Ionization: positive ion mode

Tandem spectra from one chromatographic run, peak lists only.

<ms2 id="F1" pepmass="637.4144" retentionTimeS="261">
<mz_array>171.1035 177.0934 191.1398 199.0727 219.0975 228.1382 253.1812 261.1476 305.1705 325.1574 387.1927 414.2184 535.3018 549.2292 634.3493 635.0007 635.3754 637.4132</mz_array>
<intensity_array>623 568 512 540 471 512 568 582 693 748 582 554 512 540 789 540 4279 9999</intensity_array>
</ms2>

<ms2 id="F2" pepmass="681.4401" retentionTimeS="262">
<mz_array>115.0493 191.0655 238.1189 240.0934 321.2853 344.2661 351.2224 385.2178 387.2050 418.7428 426.2460 475.0771 559.3749 678.5157 679.3550 679.3868 679.4436 681.4343</mz_array>
<intensity_array>525 815 470 525 470 442 622 456 456 497 456 456 539 483 1119 1077 912 9999</intensity_array>
</ms2>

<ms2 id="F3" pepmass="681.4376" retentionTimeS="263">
<mz_array>165.0516 184.0726 206.0856 213.0436 302.1603 313.2030 351.1821 364.0911 366.1920 465.2758 467.2363 539.3573 634.7850 638.3246 678.3981 679.3643 679.4213 681.4410</mz_array>
<intensity_array>514 1606 427 565 565 527 489 439 502 439 452 552 615 427 477 1556 853 9999</intensity_array>
</ms2>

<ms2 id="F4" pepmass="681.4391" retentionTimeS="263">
<mz_array>87.0455 121.0416 123.0731 149.1348 153.0866 213.1114 223.1321 351.1901 353.2247 367.1761 415.2334 429.2492 595.3149 656.2837 678.3655 679.3664 679.4150 681.4393</mz_array>
<intensity_array>854 764 966 787 854 809 854 764 809 944 1056 809 764 854 787 2359 1280 9999</intensity_array>
</ms2>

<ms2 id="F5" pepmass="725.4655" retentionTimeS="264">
<mz_array>143.1081 147.1245 167.1252 259.1689 292.2066 344.2074 353.2279 364.1683 379.2000 391.2148 493.1146 618.0772 708.4210 722.4479 723.3463 723.4177 723.4524 725.4626</mz_array>
<intensity_array>1078 765 804 686 627 726 627 666 686 1098 745 686 666 686 1432 1020 961 9999</intensity_array>
</ms2>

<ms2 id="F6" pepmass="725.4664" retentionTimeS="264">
<mz_array>145.0994 167.0700 167.1009 184.0752 317.1754 336.1481 382.2735 392.2680 401.2195 459.1601 532.6805 547.2517 570.1729 657.2007 721.4214 722.3943 723.3953 725.4665</mz_array>
<intensity_array>854 721 721 1632 588 835 645 683 645 626 607 607 607 702 664 1044 1063 9999</intensity_array>
</ms2>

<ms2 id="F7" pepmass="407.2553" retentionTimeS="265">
<mz_array>83.0832 121.0388 139.0501 141.1269 160.0502 218.0311 229.0766 235.1250 241.1183 269.2148 328.2074 374.1975 375.1997 383.1678 389.2534 405.2243 405.2606 407.2533</mz_array>
<intensity_array>826 1764 3549 669 669 759 714 669 1049 826 737 2098 1719 781 915 3437 2187 9999</intensity_array>
</ms2>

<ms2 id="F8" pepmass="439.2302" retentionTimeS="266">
<mz_array>109.0690 109.1043 113.0594 155.0030 155.1073 189.1097 211.0982 233.1439 295.1171 312.1253 383.1771 397.1143 404.2416 413.2758 423.1170 437.2113 437.2808 439.2311</mz_array>
<intensity_array>579 646 646 563 695 778 944 712 1076 894 662 646 778 579 1126 1076 2119 9999</intensity_array>
</ms2>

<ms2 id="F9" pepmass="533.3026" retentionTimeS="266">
<mz_array>95.0878 123.0809 149.0946 207.1366 227.1305 261.1843 283.1500 289.1394 333.2036 359.2178 363.1751 401.2184 477.2770 515.2906 516.3074 531.2386 531.2933 531.3801</mz_array>
<intensity_array>2266 3094 6242 2819 2211 2155 2321 3316 2155 2819 2376 3536 2211 3204 3094 2431 9999 4972</intensity_array>
</ms2>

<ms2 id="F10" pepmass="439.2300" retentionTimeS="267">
<mz_array>133.0517 139.1108 167.1067 246.1372 262.1385 281.1753 283.1442 294.1123 312.1280 334.1535 398.1261 421.2301 423.1288 436.2731 437.1829 437.2473 437.2819 439.2285</mz_array>
<intensity_array>482 544 450 618 649 660 492 1539 1204 503 743 544 1194 1267 492 932 1518 9999</intensity_array>
</ms2>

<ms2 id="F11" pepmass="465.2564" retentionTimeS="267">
<mz_array>81.0731 99.0453 141.0928 149.0970 170.1123 171.0829 194.0726 214.0750 223.1446 245.0651 309.1747 349.1921 361.1284 428.3087 429.2442 435.1692 447.2531 463.2599</mz_array>
<intensity_array>1650 1553 2136 2185 1893 3155 1699 2185 1650 1942 1942 1602 1699 1602 1796 1893 2282 9999</intensity_array>
</ms2>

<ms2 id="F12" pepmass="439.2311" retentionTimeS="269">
<mz_array>139.1118 145.1052 161.0544 194.0267 233.1392 249.1274 251.1168 264.1609 294.1148 295.1194 312.1273 315.2462 361.1416 411.1630 437.1876 437.2370 437.2747 439.2300</mz_array>
<intensity_array>970 688 688 952 1005 793 688 723 2486 670 688 723 688 705 917 970 1128 9999</intensity_array>
</ms2>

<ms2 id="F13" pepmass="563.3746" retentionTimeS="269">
<mz_array>123.0645 143.1059 175.1057 209.1202 243.1380 307.1843 350.2354 365.2208 377.1777 377.2331 475.3027 507.2806 534.1555 560.3265 560.3526 561.2876 561.3397 563.3708</mz_array>
<intensity_array>459 410 401 508 391 401 381 362 401 352 401 430 362 459 762 1241 3098 9999</intensity_array>
</ms2>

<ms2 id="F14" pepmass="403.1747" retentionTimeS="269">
<mz_array>95.0521 163.1093 165.0513 177.0658 179.0710 191.0704 219.1106 223.0991 263.0504 264.0538 303.1152 305.1577 315.0925 343.1629 371.1462 385.2388 401.2265 403.1806</mz_array>
<intensity_array>1121 768 1383 968 3564 1290 814 1920 1260 814 814 799 876 1244 922 768 2566 9999</intensity_array>
</ms2>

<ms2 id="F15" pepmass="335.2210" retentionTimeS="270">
<mz_array>131.0749 193.1647 197.0978 217.1230 228.1005 235.1073 243.0421 247.0928 254.1586 287.1331 297.2517 301.2130 305.1935 306.1699 317.2135 333.1785 333.1975 335.2188</mz_array>
<intensity_array>835 1095 807 835 864 1037 1009 864 893 893 980 1268 1037 922 1499 1787 1671 9999</intensity_array>
</ms2>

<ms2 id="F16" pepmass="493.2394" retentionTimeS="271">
<mz_array>123.0798 143.1056 161.0951 181.0845 213.1193 225.1136 249.1113 261.1087 265.1073 267.1168 267.1383 271.1640 281.1616 335.1766 477.3167 491.2610 491.3054 493.2388</mz_array>
<intensity_array>1848 987 1393 1038 1139 1089 1468 1645 1189 1012 1367 1189 1012 1468 1063 4404 4355 9999</intensity_array>
</ms2>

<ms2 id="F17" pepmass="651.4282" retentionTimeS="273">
<mz_array>123.0384 147.1326 175.0688 184.0727 209.1169 221.0855 252.0991 342.2050 346.9945 401.2305 545.3554 616.3724 631.4281 648.3815 649.2546 649.3301 649.3552 651.4309</mz_array>
<intensity_array>575 409 409 597 464 431 453 431 464 630 431 453 509 708 553 1283 1350 9999</intensity_array>
</ms2>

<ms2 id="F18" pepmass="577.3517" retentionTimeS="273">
<mz_array>157.0789 165.1273 197.1176 227.1296 333.2335 393.1893 399.2490 459.2338 461.2457 505.3310 519.2966 521.3035 543.3463 556.2789 559.3281 574.3083 575.3236 577.3550</mz_array>
<intensity_array>619 480 673 886 523 544 683 459 523 1377 523 694 608 470 448 480 3254 9999</intensity_array>
</ms2>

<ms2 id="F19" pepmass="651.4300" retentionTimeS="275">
<mz_array>107.0882 157.0649 301.0434 335.2106 367.2151 369.2149 445.2050 451.2527 468.2978 492.2938 603.3464 609.3411 633.2285 635.3601 648.3375 649.1552 649.3574 651.4302</mz_array>
<intensity_array>305 432 322 348 322 348 313 356 364 322 364 305 305 322 779 356 1601 9999</intensity_array>
</ms2>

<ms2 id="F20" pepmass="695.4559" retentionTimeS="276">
<mz_array>219.0627 299.0942 329.1096 340.1644 347.1973 361.2343 435.2383 465.3026 471.2813 497.5638 507.2572 530.2413 645.2902 692.3877 692.5024 693.3931 693.4252 695.4584</mz_array>
<intensity_array>476 392 476 420 402 355 420 355 355 355 345 364 364 532 569 682 682 9999</intensity_array>
</ms2>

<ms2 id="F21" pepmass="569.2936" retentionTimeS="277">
<mz_array>87.0430 111.0802 123.0429 133.1010 163.0736 163.1135 183.0998 209.1064 343.1904 383.2287 395.2016 409.1808 515.2210 553.3334 566.2697 566.3864 567.3171 569.2924</mz_array>
<intensity_array>496 672 606 474 474 617 507 452 639 507 760 463 485 463 628 1916 1597 9999</intensity_array>
</ms2>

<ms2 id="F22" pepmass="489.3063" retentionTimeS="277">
<mz_array>86.0991 119.0598 187.1181 203.1472 203.1815 211.1161 249.1442 261.2411 271.2424 319.1426 368.1886 385.6645 469.2904 481.2676 486.3224 487.2679 487.3028 489.3031</mz_array>
<intensity_array>261 302 384 261 286 286 351 318 327 343 278 269 286 384 424 841 694 9999</intensity_array>
</ms2>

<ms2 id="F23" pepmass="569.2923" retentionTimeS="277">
<mz_array>95.0944 99.0445 143.1065 248.0721 257.1961 293.2137 370.1725 381.1887 395.2077 409.1709 409.2182 415.2355 525.2960 566.2730 566.3706 567.2582 567.3177 569.2923</mz_array>
<intensity_array>417 488 762 386 417 651 376 742 1260 457 1097 467 386 671 996 518 1534 9999</intensity_array>
</ms2>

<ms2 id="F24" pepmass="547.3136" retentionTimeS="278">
<mz_array>137.0586 210.1498 227.1286 245.1434 285.1618 341.2048 359.2037 363.2180 369.2257 375.7054 387.2366 388.2030 401.2213 511.2826 529.2932 530.3027 545.2738 545.3425</mz_array>
<intensity_array>1979 1813 6310 2618 1913 3456 3323 1745 2516 1846 3489 1711 2786 5099 4294 2450 3356 9999</intensity_array>
</ms2>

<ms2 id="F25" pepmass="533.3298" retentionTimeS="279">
<mz_array>109.0596 184.0721 191.1523 227.1318 282.1383 333.2100 347.1821 369.2014 447.3015 496.3010 513.2331 517.2750 518.3155 530.3475 531.2493 531.2928 531.3713 533.3304</mz_array>
<intensity_array>842 1039 681 699 788 1111 681 752 716 716 842 699 806 1523 2204 2885 2079 9999</intensity_array>
</ms2>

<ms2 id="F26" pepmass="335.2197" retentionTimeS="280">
<mz_array>109.0309 111.0816 133.0989 147.0844 151.1171 162.0877 200.1351 227.1766 249.1246 251.2365 279.2347 280.2353 300.1910 317.2105 325.1609 333.1723 333.2069 335.2198</mz_array>
<intensity_array>222 196 300 215 228 196 274 209 313 215 261 568 202 254 261 946 1344 9999</intensity_array>
</ms2>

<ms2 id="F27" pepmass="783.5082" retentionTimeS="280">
<mz_array>196.1733 201.1378 274.2716 306.1964 368.1837 373.6551 400.1906 409.1539 439.3254 445.2581 489.2468 542.3391 680.3105 779.3834 780.1492 781.3837 781.4240 783.5074</mz_array>
<intensity_array>893 893 1327 842 944 842 842 1556 969 995 1148 867 842 995 893 1760 2041 9999</intensity_array>
</ms2>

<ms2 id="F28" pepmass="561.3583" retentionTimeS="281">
<mz_array>99.0433 119.0812 143.1057 149.0953 151.1134 209.1536 272.1599 343.1884 363.2252 374.1709 447.2827 462.2935 497.3211 541.2966 543.3566 558.3192 559.3192 561.3563</mz_array>
<intensity_array>273 336 268 319 251 336 262 256 381 285 370 268 256 490 279 655 1594 9999</intensity_array>
</ms2>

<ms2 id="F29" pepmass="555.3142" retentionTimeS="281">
<mz_array>101.0597 111.0837 115.0753 125.0973 135.0816 153.0914 167.1041 227.1230 245.1314 258.1297 267.1560 349.0904 367.2056 395.1994 399.2466 553.2784 553.3264 555.3196</mz_array>
<intensity_array>2008 1069 1501 1482 1219 1032 975 957 1013 1219 1125 938 1144 975 938 1744 1219 9999</intensity_array>
</ms2>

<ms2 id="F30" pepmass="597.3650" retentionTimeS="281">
<mz_array>93.0758 155.1091 193.0823 205.1238 207.1041 228.9878 305.1729 351.2160 373.2452 409.1834 419.7113 423.1933 577.3228 578.3458 581.3133 594.3297 595.2907 595.3475</mz_array>
<intensity_array>1211 1428 1305 1056 1490 1056 1149 1118 1180 1180 1087 1149 2453 1118 1242 2361 4316 9999</intensity_array>
</ms2>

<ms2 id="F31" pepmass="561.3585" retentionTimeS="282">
<mz_array>125.0983 263.0992 319.1842 327.7838 403.1747 403.2446 448.2742 469.2616 477.1522 479.7219 523.2912 541.2941 542.4109 543.3271 558.3177 559.2514 559.3201 561.3612</mz_array>
<intensity_array>549 397 502 432 420 444 502 479 537 467 420 537 736 432 502 502 3178 9999</intensity_array>
</ms2>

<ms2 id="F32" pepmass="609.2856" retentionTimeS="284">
<mz_array>121.1016 125.0591 151.0727 209.0750 209.1046 281.0956 295.1510 339.1734 365.1714 443.1704 494.2734 595.3280 606.3400 606.3726 606.4047 607.2992 607.3485 609.2882</mz_array>
<intensity_array>570 583 621 545 558 570 558 570 558 494 583 507 1014 1293 938 1470 1356 9999</intensity_array>
</ms2>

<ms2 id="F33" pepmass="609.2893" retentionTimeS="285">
<mz_array>141.0910 209.0749 239.1337 240.1647 245.1351 246.1404 335.1932 354.1571 383.1555 420.1975 423.2542 425.2484 590.2836 605.3880 606.3036 606.3677 607.3148 609.2905</mz_array>
<intensity_array>428 467 410 381 428 476 638 419 419 381 400 381 438 486 476 952 2124 9999</intensity_array>
</ms2>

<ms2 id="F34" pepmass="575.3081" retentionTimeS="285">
<mz_array>125.0983 171.1005 213.1098 227.1255 245.1348 289.1790 361.2005 363.2083 369.1955 379.2169 387.1981 401.2216 415.2360 459.2397 519.3134 557.2999 573.3086 573.3359</mz_array>
<intensity_array>3623 3725 3264 8212 5458 2654 2602 2754 4897 2602 9999 4846 3979 2654 2705 4082 8622 7602</intensity_array>
</ms2>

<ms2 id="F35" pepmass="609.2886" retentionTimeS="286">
<mz_array>103.0821 194.0845 227.1219 240.0827 242.1126 270.1572 283.1346 321.1667 369.2287 391.2144 423.2004 553.2465 605.4199 606.3912 607.3224 607.3561 607.3994 609.2887</mz_array>
<intensity_array>561 665 635 753 591 724 812 620 635 635 620 605 694 1581 2024 2467 1063 9999</intensity_array>
</ms2>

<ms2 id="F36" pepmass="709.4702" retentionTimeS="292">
<mz_array>123.0375 123.1175 141.0894 165.0530 171.1214 181.1255 184.0725 197.1209 241.1909 324.1891 351.1725 355.0276 433.2209 487.3363 611.2959 706.3804 707.3795 709.4703</mz_array>
<intensity_array>323 323 385 260 275 260 354 323 291 260 323 275 283 330 275 393 1125 9999</intensity_array>
</ms2>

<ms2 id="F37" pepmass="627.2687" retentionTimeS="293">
<mz_array>125.0968 213.1153 227.0598 227.1264 245.0672 303.1119 319.1898 335.2235 383.2106 453.1794 457.1638 469.2346 623.4290 624.0352 624.2960 624.4184 625.3179 627.2706</mz_array>
<intensity_array>1341 2658 3288 3288 1737 1658 1210 1236 1869 3105 2315 1341 2053 5366 1815 1684 3921 9999</intensity_array>
</ms2>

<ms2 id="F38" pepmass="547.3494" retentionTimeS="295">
<mz_array>125.0956 171.1093 189.1122 205.1222 217.1459 245.1418 277.1834 359.2444 370.2420 387.2370 388.2453 511.3265 529.3401 530.3461 531.3394 544.3406 545.3441 547.3535</mz_array>
<intensity_array>3830 939 2320 958 1031 1215 958 1731 1289 3830 1915 1160 2412 1050 1749 1234 9999 8212</intensity_array>
</ms2>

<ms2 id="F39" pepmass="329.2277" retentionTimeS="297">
<mz_array>107.0872 110.1069 121.0989 123.0837 218.1660 236.2024 241.0321 275.1378 275.1613 277.2140 282.1813 285.0375 286.1891 307.1794 320.6723 327.1165 327.1826 329.2285</mz_array>
<intensity_array>1639 660 1420 560 740 580 620 540 660 540 840 780 680 620 760 700 920 9999</intensity_array>
</ms2>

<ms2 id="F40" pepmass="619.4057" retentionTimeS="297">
<mz_array>227.9260 245.9389 246.9194 247.9276 269.9388 287.9475 290.9252 331.9442 393.9690 455.9862 475.9914 477.9897 540.0079 541.0143 558.0181 583.3134 617.3663 619.3964</mz_array>
<intensity_array>1369 1806 1957 1438 1968 1760 1656 1507 2600 1726 1876 2519 5947 1289 3164 1817 2118 9999</intensity_array>
</ms2>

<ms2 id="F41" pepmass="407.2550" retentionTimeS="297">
<mz_array>95.0826 121.0402 133.0601 139.0518 155.1442 223.0853 303.1992 315.1429 321.1434 345.2565 387.2477 389.2407 390.2421 391.2367 395.1980 401.1981 405.2547 407.2531</mz_array>
<intensity_array>243 1267 224 309 364 218 218 249 218 212 249 1504 285 218 218 249 418 9999</intensity_array>
</ms2>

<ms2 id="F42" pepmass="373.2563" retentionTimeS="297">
<mz_array>81.0710 111.0324 111.1172 113.1072 133.1028 155.0025 161.0963 161.1254 178.0585 185.1410 188.0331 211.1669 241.1239 253.1690 317.2419 325.2111 371.2207 373.2579</mz_array>
<intensity_array>804 498 479 498 804 613 862 632 555 479 536 479 594 575 632 613 594 9999</intensity_array>
</ms2>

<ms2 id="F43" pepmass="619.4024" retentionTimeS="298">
<mz_array>245.9355 246.9229 247.9335 267.9404 269.9365 287.9489 290.9222 331.9523 349.9643 393.9668 413.9776 455.9828 475.9875 477.9894 540.0104 558.0182 617.3683 619.4033</mz_array>
<intensity_array>848 864 703 1147 1001 765 856 1223 910 665 665 1017 1429 1368 4228 1368 2514 9999</intensity_array>
</ms2>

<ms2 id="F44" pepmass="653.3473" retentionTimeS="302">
<mz_array>123.0512 125.0574 133.0994 158.0894 225.1653 249.1389 281.1034 337.2372 363.2296 411.2297 437.1985 465.2498 466.2507 493.2532 650.3497 651.3255 651.3599 653.3471</mz_array>
<intensity_array>723 687 668 687 760 872 687 928 668 816 1020 742 742 1020 1503 2134 2245 9999</intensity_array>
</ms2>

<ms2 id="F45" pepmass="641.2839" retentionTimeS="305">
<mz_array>83.0889 215.1006 227.0590 227.1260 245.0693 246.0733 263.0835 289.1864 301.0929 453.1752 454.1852 471.1866 625.3050 637.3184 638.3245 638.3825 639.3397 641.2850</mz_array>
<intensity_array>846 827 1000 1846 1634 961 961 788 1404 1731 1115 1443 1192 846 981 1115 1961 9999</intensity_array>
</ms2>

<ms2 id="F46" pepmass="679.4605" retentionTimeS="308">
<mz_array>184.0751 335.2242 415.2293 493.2279 676.3931 676.5183 677.3213 677.3998 679.4595</mz_array>
<intensity_array>78 61 59 88 127 83 164 226 9999</intensity_array>
</ms2>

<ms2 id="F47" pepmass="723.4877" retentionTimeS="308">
<mz_array>151.0756 157.0630 184.0719 273.1478 292.1831 328.1609 332.1788 407.2339 536.3513 650.5222 689.4274 707.4025 719.3686 720.4209 721.3539 721.4017 721.4382 723.4846</mz_array>
<intensity_array>165 132 180 158 147 143 143 261 161 139 191 136 191 532 235 440 653 9999</intensity_array>
</ms2>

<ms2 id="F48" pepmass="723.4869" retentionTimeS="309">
<mz_array>173.1330 184.0771 194.1556 251.1277 251.1683 271.1343 306.1423 311.2006 322.2453 353.1766 517.3224 537.3026 680.7538 687.4287 709.4218 720.4067 721.4078 723.4846</mz_array>
<intensity_array>149 337 145 165 126 129 122 132 152 145 135 155 126 139 162 380 473 9999</intensity_array>
</ms2>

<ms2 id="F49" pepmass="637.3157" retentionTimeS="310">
<mz_array>123.0381 179.1445 184.0714 227.1238 277.1796 307.1423 329.1975 335.2210 336.2244 421.2285 449.2175 573.3198 616.3639 634.2762 634.3928 635.3075 635.3832 637.3187</mz_array>
<intensity_array>911 861 1443 1595 1164 1114 1266 1494 1089 1189 911 937 937 1038 1468 2861 3569 9999</intensity_array>
</ms2>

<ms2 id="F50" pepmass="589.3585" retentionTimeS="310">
<mz_array>189.1119 227.1302 241.1421 383.2445 387.2364 400.2477 401.2212 401.2539 411.3269 415.2322 429.2456 554.3383 570.3541 571.3559 586.3332 586.4090 587.3311 587.3739</mz_array>
<intensity_array>4625 7813 7687 4250 6251 3313 3875 7375 3186 3688 7375 3812 3563 9999 4500 4374 5000 8188</intensity_array>
</ms2>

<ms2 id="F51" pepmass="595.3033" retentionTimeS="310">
<mz_array>115.0761 119.0828 143.1040 185.1072 189.1119 195.1347 212.0969 213.1160 227.1242 333.2000 405.2477 407.2041 421.2175 579.2471 582.3517 592.3683 593.3308 595.3082</mz_array>
<intensity_array>845 825 907 887 804 866 825 1361 1113 1216 1010 1402 1113 825 1155 1608 4968 9999</intensity_array>
</ms2>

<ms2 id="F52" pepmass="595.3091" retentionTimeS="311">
<mz_array>135.0794 161.1297 189.1085 225.1242 281.1378 292.2075 324.1884 407.2163 409.2689 421.2233 437.2171 439.2298 558.3323 577.3636 592.3718 593.2833 593.3296 595.3071</mz_array>
<intensity_array>453 453 464 443 572 551 572 561 497 486 594 453 443 680 842 907 2883 9999</intensity_array>
</ms2>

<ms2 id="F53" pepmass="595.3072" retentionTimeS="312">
<mz_array>101.0654 127.0713 231.1235 266.1535 277.1080 285.1317 323.1800 351.2201 377.1937 407.2076 430.3361 437.2075 516.3297 592.3072 592.3748 593.3286 593.3876 595.3123</mz_array>
<intensity_array>551 351 426 401 376 368 401 485 401 810 401 368 384 518 1244 1871 1387 9999</intensity_array>
</ms2>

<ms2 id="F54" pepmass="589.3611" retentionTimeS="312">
<mz_array>95.0864 125.0920 128.0712 139.1146 227.1286 333.1881 385.2247 401.2491 411.2360 411.3217 415.2279 558.2648 571.3504 573.3751 586.3621 587.2833 587.3599 589.3691</mz_array>
<intensity_array>5927 7778 5742 3796 6943 3982 6205 4074 3796 3518 6113 3610 7870 4167 5278 5463 9999 6943</intensity_array>
</ms2>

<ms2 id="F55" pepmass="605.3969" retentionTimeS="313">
<mz_array>133.1016 227.1291 245.1352 387.2524 397.2223 405.1605 415.2477 425.3435 426.3415 427.3578 428.3185 428.3635 585.3110 602.3711 603.3167 603.3444 603.3859 605.3915</mz_array>
<intensity_array>1606 2466 1855 1468 2106 1274 1523 3408 1606 1966 1191 1108 2771 1274 3269 3242 6982 9999</intensity_array>
</ms2>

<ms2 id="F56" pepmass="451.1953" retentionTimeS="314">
<mz_array>93.0709 137.0951 159.1105 163.1102 181.1293 235.1474 369.1543 405.1500 413.3080 419.2314 426.1361 428.1809 432.2580 435.3358 444.1531 446.1919 449.2580 449.3498</mz_array>
<intensity_array>1151 1020 1250 1020 1184 1283 1415 2829 1118 1908 1053 4045 1118 1611 1809 2566 9999 1349</intensity_array>
</ms2>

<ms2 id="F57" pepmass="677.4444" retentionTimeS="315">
<mz_array>135.1178 196.0870 227.1178 233.1857 254.1443 275.1667 347.1869 415.2350 423.1750 453.3304 488.2567 658.4427 659.4006 661.3803 675.3140 675.3795 675.4120 677.4445</mz_array>
<intensity_array>878 602 671 688 895 1171 619 654 688 602 654 705 740 723 878 1360 1532 9999</intensity_array>
</ms2>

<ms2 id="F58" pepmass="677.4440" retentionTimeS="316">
<mz_array>117.0723 123.0391 161.1007 184.0704 211.1439 229.1967 339.1367 369.2045 423.2863 458.2667 471.2906 476.8944 485.3284 563.3375 657.3798 675.3640 675.4140 677.4412</mz_array>
<intensity_array>277 277 285 359 310 367 285 302 334 400 375 294 277 277 449 856 929 9999</intensity_array>
</ms2>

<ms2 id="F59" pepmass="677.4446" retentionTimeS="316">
<mz_array>161.0989 184.0759 195.1039 252.0690 297.1778 335.2190 342.6818 347.2024 365.2184 367.1997 514.3026 599.3660 639.3690 661.4149 674.3724 675.3350 675.3952 677.4430</mz_array>
<intensity_array>557 507 291 333 349 333 283 333 349 399 424 291 607 324 308 465 1031 9999</intensity_array>
</ms2>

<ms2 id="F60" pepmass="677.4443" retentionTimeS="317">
<mz_array>145.0988 153.1232 163.1079 165.0932 173.1286 351.1819 357.1446 433.2648 451.3253 467.3150 469.2762 536.2922 674.3638 674.4199 674.4780 675.3724 675.4671 677.4423</mz_array>
<intensity_array>348 291 274 274 279 262 268 239 291 245 245 279 365 388 353 673 302 9999</intensity_array>
</ms2>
